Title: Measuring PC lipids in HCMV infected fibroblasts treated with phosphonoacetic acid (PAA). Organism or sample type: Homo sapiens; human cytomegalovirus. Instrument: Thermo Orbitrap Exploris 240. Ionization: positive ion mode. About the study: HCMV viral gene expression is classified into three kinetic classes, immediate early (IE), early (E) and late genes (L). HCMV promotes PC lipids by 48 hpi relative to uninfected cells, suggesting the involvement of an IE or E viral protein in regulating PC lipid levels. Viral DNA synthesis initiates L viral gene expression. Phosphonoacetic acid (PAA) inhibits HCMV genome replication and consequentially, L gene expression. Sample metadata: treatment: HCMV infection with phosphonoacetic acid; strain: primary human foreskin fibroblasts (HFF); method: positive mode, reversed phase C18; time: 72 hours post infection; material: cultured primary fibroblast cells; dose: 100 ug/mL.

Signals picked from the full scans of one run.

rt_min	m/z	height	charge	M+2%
13.61	804.6046	6.5e4	-	-
13.62	1054.9731	1.0e5	-	-
13.62	355.0695	7.6e4	-	-
13.62	699.2557	7.6e4	-	-
13.64	922.8576	4.9e5	1	20
13.64	964.9050	1.7e5	1	-
13.64	544.1376	9.5e4	-	-
13.64	626.2818	9.1e4	-	-
13.65	974.9111	2.6e5	1	27
13.65	610.6239	1.1e5	-	-
13.67	773.6571	3.5e5	1	-
13.67	1492.3777	3.0e5	1	46
13.67	918.8844	1.8e5	1	-
13.67	1032.9690	1.5e5	1	-
13.67	790.7447	1.0e5	-	-
13.67	779.5924	7.0e4	-	-
13.67	306.2903	6.6e4	-	-
13.69	1487.4226	7.4e5	1	-
13.69	948.8727	7.1e5	1	29
13.69	828.7593	3.4e5	1	-
13.69	1147.9604	3.3e5	1	-
13.69	1012.9263	2.6e5	1	-
13.69	753.5681	1.2e5	-	-
13.69	438.3787	1.0e5	-	-
13.69	207.1855	9.2e4	-	-
13.69	685.4353	8.7e4	-	-
13.69	614.4835	7.6e4	-	-
13.69	491.3926	6.2e4	-	-
13.70	1000.9265	1.5e5	1	-
13.70	680.7022	1.3e5	-	-
13.70	624.8467	9.2e4	-	-
13.70	467.4935	8.3e4	-	-
13.70	908.2588	8.0e4	-	-
13.70	530.4199	7.7e4	-	-
13.70	556.4414	6.6e4	-	-
13.70	556.2552	6.5e4	-	-
13.72	489.3129	1.1e5	-	-
13.72	1042.9741	9.1e4	-	-
13.72	592.4571	8.9e4	-	-
13.72	217.1071	7.9e4	-	-
13.72	439.4619	7.8e4	-	-
13.73	726.5019	1.1e5	-	-
13.73	1007.9749	7.5e4	-	-
13.73	762.2181	6.7e4	-	-
13.73	582.8615	6.3e4	-	-
13.75	862.8368	8.2e5	1	19
13.75	936.8950	4.8e5	1	-
13.75	848.8218	3.6e5	1	-
13.75	979.9463	1.5e5	-	-
13.75	978.9422	1.3e5	-	-
13.75	372.3189	1.2e5	-	-
13.75	992.9580	1.0e5	-	-
13.75	394.3466	6.4e4	-	-
13.77	783.6985	5.4e5	1	19
13.77	834.8057	5.2e5	1	-
13.77	805.7543	1.8e5	1	-
13.78	967.8653	1.8e5	1	-
13.78	719.4366	9.4e4	-	-
13.78	545.4388	7.2e4	-	-
13.80	1047.0038	6.6e5	1	28
13.80	1004.9574	5.5e5	1	40
13.80	1018.9738	3.9e5	1	-
13.80	854.7749	2.4e5	1	-
13.80	1038.9409	8.2e4	1	-
13.80	983.8401	7.3e4	-	-
13.80	520.4356	7.2e4	-	-
13.80	306.2902	6.1e4	-	-
13.81	1032.9867	5.4e5	1	24
13.81	821.1910	7.2e4	-	-
13.81	207.1856	6.3e4	-	-
13.83	467.3824	7.9e4	-	-
13.83	210.1852	6.9e4	-	-
13.83	266.2226	6.8e4	-	-
13.85	1059.0043	6.2e5	1	31
13.85	1044.9891	5.2e5	1	-
13.85	993.8816	2.9e5	-	-
13.85	1009.8558	1.1e5	-	-
13.85	441.2249	7.4e4	-	-
13.86	705.4211	8.3e4	-	-
13.88	850.8374	2.0e5	1	-
13.88	771.6994	1.2e5	-	-
13.88	533.4393	1.1e5	-	-
13.88	778.5534	1.0e5	-	-
13.88	707.4906	6.5e4	-	-
13.90	1099.0357	4.0e5	1	33
13.90	766.7433	3.8e5	1	-
13.90	1056.9890	3.6e5	1	-
13.90	804.7589	3.2e5	-	-
13.90	846.8067	1.5e5	-	-
13.90	209.0808	7.0e4	-	-
13.91	1071.0051	2.8e5	1	-
13.91	1085.0208	2.5e5	1	-
13.91	724.5339	1.1e5	-	-
13.91	687.2009	8.3e4	-	-
13.91	837.8257	8.1e4	-	-
13.93	1019.8980	1.2e5	-	-
13.93	700.2532	8.7e4	-	-
13.93	238.1671	7.9e4	-	-
13.93	727.6809	7.2e4	-	-
13.93	540.4471	6.1e4	-	-
13.94	590.4776	1.5e5	-	-
13.94	699.2560	1.0e5	-	-
13.94	468.0048	7.8e4	-	-
13.94	438.3788	7.5e4	-	-
13.94	536.1655	6.6e4	-	-
13.96	976.9264	1.2e5	-	-
13.96	485.4672	8.5e4	-	-
13.96	596.6089	8.4e4	-	-
13.96	550.4104	6.9e4	-	-
13.96	560.8709	6.3e4	-	-
13.96	582.8624	6.3e4	-	-
13.98	990.9771	7.1e4	-	-
13.99	830.7746	2.2e5	1	-
13.99	920.9007	1.1e5	-	-
13.99	471.2244	6.4e4	-	-
14.01	1002.9424	1.9e5	1	-
14.01	1240.8445	1.7e5	-	-
14.01	1041.9578	8.8e4	-	-
14.01	1031.0120	8.8e4	-	-
14.01	1241.3441	8.0e4	-	-
14.02	946.9172	1.8e5	1	-
14.02	240.2321	7.9e4	-	-
14.02	463.4261	6.2e4	-	-
14.04	950.8897	2.5e5	1	-
14.04	468.3890	8.3e4	-	-
14.04	988.9646	7.4e4	-	-
14.04	640.6624	6.4e4	-	-
14.06	890.8897	1.4e5	-	-
14.06	1040.9578	1.2e5	-	-
14.06	221.1172	9.9e4	-	-
14.06	626.2820	9.3e4	-	-
14.06	610.6244	8.8e4	-	-
14.06	422.3264	8.5e4	-	-
14.07	796.7905	4.2e5	1	-
14.07	754.7432	3.8e5	1	-
14.07	759.6987	3.6e5	1	-
14.07	810.8060	2.7e5	-	-
14.07	763.7327	1.3e5	-	-
14.07	498.2434	8.0e4	-	-
14.09	1518.4728	3.5e5	-	-
14.09	1517.4695	2.3e5	-	-
14.09	386.3783	7.6e4	-	-
14.09	306.2904	7.4e4	-	-
14.10	1543.4836	6.8e5	1	55
14.10	807.7704	5.6e5	1	23
14.10	856.7906	4.0e5	1	-
14.10	1175.9906	3.2e5	1	-
14.10	801.6882	3.2e5	-	-
14.10	1049.0178	3.1e5	1	-
14.10	802.6919	2.9e5	-	-
14.10	1549.4425	2.8e5	-	-
14.10	1548.4408	1.5e5	-	-
14.10	453.4779	8.8e4	-	-
14.10	680.7024	8.6e4	-	-
14.10	311.2943	6.1e4	-	-
14.12	964.9261	5.1e5	1	-
14.12	1006.9735	1.8e5	1	-
14.12	1020.9892	1.2e5	-	-
14.12	515.8910	1.2e5	-	-
14.12	908.2581	8.5e4	-	-
14.14	1277.3543	1.4e5	-	-
14.14	654.3137	1.2e5	-	-
14.14	1278.8544	1.2e5	-	-
14.14	533.4028	8.4e4	-	-
14.14	443.2199	8.4e4	-	-
14.14	592.4570	7.7e4	-	-
14.14	719.4364	7.1e4	-	-
14.15	996.9011	1.2e5	-	-
14.15	995.8970	1.2e5	-	-
14.15	593.5978	1.0e5	-	-
14.17	1075.0355	6.6e5	1	27
14.17	1032.9893	5.1e5	1	43
14.17	1061.0188	4.9e5	1	20
14.17	1047.0052	3.8e5	1	-
14.17	547.4184	7.5e4	-	-
14.17	317.1722	6.3e4	-	-
14.17	249.1848	6.2e4	-	-
14.17	779.5927	6.1e4	-	-
14.18	806.7750	3.3e5	-	-
14.18	848.8210	1.4e5	1	-
14.18	862.8375	1.1e5	1	-
14.18	738.5493	1.0e5	-	-
14.18	496.4204	9.8e4	-	-
14.20	1101.0515	5.3e5	1	32
14.20	1073.0207	2.5e5	1	-
14.20	882.8060	1.9e5	1	-
14.20	890.8674	1.6e5	-	-
14.20	1021.9132	1.5e5	1	-
14.20	906.2594	1.1e5	1	-
14.20	624.8468	1.0e5	-	-
14.20	383.3675	6.6e4	-	-
14.22	1059.0047	5.1e5	1	-
14.22	1087.0359	3.9e5	1	24
14.22	431.2375	9.7e4	-	-
14.22	438.3790	9.4e4	-	-
14.22	872.6506	8.3e4	-	-
14.22	612.1821	6.6e4	-	-
14.23	485.4674	8.5e4	-	-
14.23	544.1374	6.7e4	-	-
14.23	695.7220	6.4e4	-	-
